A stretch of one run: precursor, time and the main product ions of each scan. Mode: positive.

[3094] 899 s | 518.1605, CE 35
163.0368 100
164.1199 76
307.1096 6
308.1063 8
325.0705 28
325.9302 61
355.3853 1
408.2878 1
415.7458 1
419.2646 1
429.0317 1
430.4486 1
437.1338 3
485.0197 1
486.2775 2
495.9004 2
499.7280 5
500.3721 7
501.4983 2
505.2816 1
507.0283 2
508.8668 1

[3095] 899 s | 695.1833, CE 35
233.8798 14
235.8673 20
241.9928 19
323.9380 14
341.8989 9
371.2612 46
373.9835 9
378.1402 22
395.4260 12
409.4613 9
418.9975 13
511.1459 8
520.9871 44
532.3084 53
548.1476 8
553.4134 42
572.8126 42
577.9146 24
586.7861 9
590.4224 40
598.6397 38
599.8173 43
609.6005 32
621.8079 36
626.2529 20
635.3549 92
640.7535 100
641.3759 19
642.8419 15
649.1793 28
650.9379 51
663.6354 21
674.6728 18
676.4462 56
677.3477 49
678.4963 34

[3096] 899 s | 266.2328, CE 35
123.0267 2
136.1190 1
139.9195 2
151.0995 3
163.1178 3
167.0908 5
174.1787 3
180.1003 4
181.1753 3
182.8458 2
196.1873 1
197.0571 1
202.0507 31
222.2092 3
223.1673 5
237.9804 60
238.9355 2
248.2341 12
249.2101 8
249.9566 1
257.2939 100
258.2958 6
260.2433 2

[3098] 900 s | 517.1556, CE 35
163.0641 100
307.1415 7
324.1818 6
324.9147 50

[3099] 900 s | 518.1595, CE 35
163.0797 100
164.0770 83
247.1062 1
307.0183 4
308.1075 11
324.8335 33
325.7873 57
437.2438 1
486.2007 1
500.0115 5
506.1793 2

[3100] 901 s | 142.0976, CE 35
83.0175 3
97.9792 100
101.0252 2
107.0947 11
110.0339 2
111.9758 2
114.1364 21
124.1092 32
125.1299 10
133.1375 6

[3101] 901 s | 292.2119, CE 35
212.1832 51
220.2516 1
230.2529 47
238.1731 6
256.2852 25
274.2208 100

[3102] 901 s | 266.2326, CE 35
138.0966 5
153.1008 2
163.1120 13
164.1777 8
166.0505 20
167.0977 10
173.9815 11
175.0314 2
179.0103 2
180.2104 4
181.1217 1
195.1079 2
201.9414 61
203.1038 2
209.0939 1
220.2238 3
221.0944 5
222.1446 6
223.0870 5
224.2719 2
230.0658 2
233.8060 2
237.9584 85
239.0645 8
245.1378 3
246.0408 1
248.0594 21
249.0927 13
251.2027 3
257.3069 100

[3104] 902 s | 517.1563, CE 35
163.0445 100
307.2317 7
324.1951 5
324.8911 47

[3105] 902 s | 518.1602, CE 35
163.0877 100
164.1274 57
307.2172 4
308.1719 9
309.2581 2
324.8312 30
325.8422 48
356.0184 2
388.3997 1
436.8143 2
444.2374 1
463.7302 2
485.2736 1
486.2437 2
490.1562 1
497.0297 2
499.4449 4
500.4692 1
501.4144 2
508.7040 2

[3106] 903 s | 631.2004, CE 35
260.9727 1
307.1250 19
324.8494 1
349.1584 1
395.1683 1
403.4457 2
451.1862 3
469.0944 100
484.9760 1
526.4406 2
540.9741 1
587.1472 4
595.1331 1
599.2866 1
604.7263 1
612.2786 2
613.2530 11

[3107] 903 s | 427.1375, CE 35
184.9149 13
214.9201 20
217.2195 12
265.1662 45
271.7921 14
301.0573 24
311.0696 13
317.3249 20
321.1466 16
329.7178 27
332.1078 24
335.1946 19
337.0927 15
343.1623 15
346.0614 56
350.9718 19
353.2943 18
356.1245 18
362.3680 32
365.1996 17
366.0436 43
369.2810 35
377.8648 31
378.8053 29
384.1139 14
387.2534 16
391.4427 22
396.7162 38
400.0334 28
403.7572 21
405.4915 13
407.4869 50
409.1945 46
410.1632 58
417.6712 67
418.4530 100

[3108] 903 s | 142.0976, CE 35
97.9942 100
99.9995 9
114.0148 15
124.0781 50
125.1675 13
133.1321 1
137.1086 6

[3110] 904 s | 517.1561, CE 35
163.0443 100
307.1888 6
324.8348 51

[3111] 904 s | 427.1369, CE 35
137.1658 8
202.1367 13
215.1015 25
216.1595 12
258.1381 14
265.0774 65
267.0976 14
273.1682 16
296.1361 10
297.9098 12
301.0803 17
319.0292 11
338.7406 11
343.7191 10
345.7852 38
346.3860 10
350.6726 11
355.4095 12
369.3272 13
377.1233 16
377.9078 22
381.1182 38
386.2562 35
391.2101 8
392.3643 13
396.0758 11
396.9742 26
399.0497 12
400.1171 41
405.8880 12
407.9820 33
409.2013 100
410.2978 28
411.6654 12
412.8335 18
418.1653 48

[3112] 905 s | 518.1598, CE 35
163.0289 100
164.0892 71
181.1574 1
307.2155 2
308.1316 8
324.8599 36
325.9034 61
349.2560 1
356.3441 2
427.4872 3
434.8227 1
441.2593 1
456.5518 1
467.0764 2
468.1364 2
472.2028 1
482.0982 1
485.1790 2
486.2028 3
490.0494 1
499.5298 3
500.3799 5
501.2939 3
502.8111 1
509.1006 4

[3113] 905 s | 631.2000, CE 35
307.1490 18
322.8556 2
348.9781 3
421.1211 2
439.2468 3
451.1461 8
463.0092 2
468.9447 100
514.8007 1
516.8154 2
525.8791 4
528.9125 1
535.0419 5
549.9418 3
550.5558 2
561.0284 2
566.5721 1
569.2203 1
576.5676 2
587.2266 1
595.4860 1
608.9507 4
613.2249 38
614.2007 3
614.9005 3
616.0246 2
619.2200 1
621.7151 2

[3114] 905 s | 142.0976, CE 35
81.0701 2
98.0764 100
100.1298 11

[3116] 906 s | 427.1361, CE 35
160.1014 6
184.9650 20
195.9386 7
202.9018 4
222.1931 10
247.0761 7
265.2264 15
268.9169 16
280.2856 5
296.3699 4
299.0302 5
301.0144 10
305.8749 6
313.8587 6
315.0854 16
324.1019 4
329.2709 8
330.8954 6
343.7245 6
346.3350 20
350.7292 17
356.1300 8
362.1276 4
376.1422 9
377.1346 6
381.0764 28
396.1905 7
398.1306 5
400.7432 18
405.3423 9
405.9937 12
408.9711 100
409.9902 19
411.2121 6
418.0117 73
419.0617 11

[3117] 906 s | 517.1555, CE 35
163.1192 100
307.1211 8
324.3617 12
325.0404 42
484.2906 2
498.3943 1
499.3565 2

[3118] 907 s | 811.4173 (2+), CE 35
308.2286 3
439.2529 2
533.5629 2
538.2727 1
609.2261 2
626.3065 1
658.0900 1
666.3670 16
680.2562 52
680.9638 15
691.4879 1
714.2684 1
722.9843 18
727.9316 7
728.6124 1
736.7855 100
737.4730 35
780.4767 1
788.5167 27
789.5951 3
793.3926 5
794.0310 9
801.8605 3
802.5377 2
994.3259 3
995.2762 4
1065.3951 5
1066.4702 10
1067.5342 3
1164.5330 9
1165.5117 21
1166.5154 6
1221.6106 3
1222.5498 9
1223.5474 4
1359.7897 2

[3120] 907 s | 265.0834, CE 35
149.1094 2
163.1608 5
246.9770 100
248.1285 5
255.9666 14
258.7633 2

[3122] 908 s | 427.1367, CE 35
185.1309 16
195.0700 6
215.2046 17
221.0578 6
233.0353 26
234.9821 12
265.3151 43
289.3292 10
297.7527 16
306.2447 23
307.2115 13
311.9035 12
322.2762 6
325.1426 10
336.9943 21
352.2981 15
356.1102 20
359.7494 9
361.0188 22
367.6883 20
373.0564 11
375.4275 39
380.8342 44
392.4665 36
393.2645 8
395.0931 13
396.4767 10
409.1074 89
410.1093 64
412.1238 8
412.8449 10
413.7436 12
415.7464 9
417.3047 16
418.4451 100
419.2651 16

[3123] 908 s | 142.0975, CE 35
60.0815 8
82.0515 2
97.1063 5
97.9632 62
114.0387 10
124.0851 100
125.0533 9
133.1460 2

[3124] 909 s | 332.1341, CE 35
127.1220 1
145.0912 6
153.0122 6
162.0513 2
162.9843 6
170.1051 14
173.0889 3
180.1053 69
193.0882 4
200.9217 6
215.1093 3
218.9861 100
231.0700 2
233.1817 4
243.0896 4
261.0271 49
278.9794 59
296.9637 4
314.1777 6
314.9951 13

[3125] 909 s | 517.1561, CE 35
163.0845 100
307.0096 6
324.1343 8
324.8904 45
342.6725 1
355.0368 1
401.3732 2
411.3467 1
426.7883 2
435.7648 2
465.5229 1
473.2567 2
484.1047 5
485.1977 4
498.5671 3
499.4212 5
507.8939 1

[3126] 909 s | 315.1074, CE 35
140.8552 4
145.1092 6
153.1664 17
171.1552 7
172.8811 6
177.1099 11
182.9310 5
193.0418 8
206.1356 6
219.0616 57
224.9280 6
227.0166 4
229.2668 7
231.1891 20
233.1742 6
234.1231 5
239.0230 6
241.0525 18
243.0332 11
244.9164 12
249.0317 12
250.1946 34
252.1905 5
261.0263 68
269.2413 65
270.3297 4
272.9323 6
279.1439 100
283.1042 5
287.1428 26
297.3178 39
298.1459 10
299.2371 7
300.1503 5
306.2696 92
311.9728 4

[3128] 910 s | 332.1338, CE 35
127.1382 2
145.1129 6
153.0228 8
162.1646 3
163.0970 7
170.1171 17
173.0591 4
180.1476 71
193.1823 5
215.1659 3
219.0491 100
231.1926 2
233.1758 3
243.1443 5
260.9503 48
278.9537 59
296.9412 4
314.7883 16

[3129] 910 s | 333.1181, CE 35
108.1195 3
126.9717 2
144.8194 3
146.0486 4
153.0787 6
154.0939 4
163.0580 8
163.8973 5
170.1025 16
171.1291 10
173.1002 2
174.1974 3
180.0536 59
181.1042 35
193.1914 2
194.0749 2
200.9825 5
216.1950 7
219.0471 25
220.1605 95
229.0277 2
234.0445 2
244.0267 5
249.8692 2
250.9685 2
254.7770 3
262.1108 61
269.0551 4
279.9623 100
287.2822 13
298.3045 4
304.8531 8
315.2582 10
315.8872 21
321.7548 4
324.2802 5

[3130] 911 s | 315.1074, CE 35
145.1784 8
153.0331 7
169.0939 10
173.1346 8
174.0967 6
200.9807 6
204.8931 4
206.0092 7
206.9824 5
212.1273 9
215.1938 14
219.0671 88
227.0729 5
234.2907 12
239.0429 5
248.8956 38
250.2013 18
251.1191 14
253.2076 14
258.2423 13
261.0757 49
269.1433 38
271.1440 17
273.2776 11
277.1425 21
278.9976 100
281.1046 7
287.0916 45
290.2361 5
290.9422 4
292.8076 18
297.1320 72
298.2934 18
300.2349 4
306.1660 76
306.9930 22

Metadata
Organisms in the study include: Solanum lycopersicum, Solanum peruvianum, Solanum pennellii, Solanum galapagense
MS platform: LTQ-FT (Thermo Fisher Scientific)
Run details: tissue: fruit; organism: Solanum habrochaites; cultivar: LA1777
Title: Comparison of fruit metabolites among tomato varieties 2
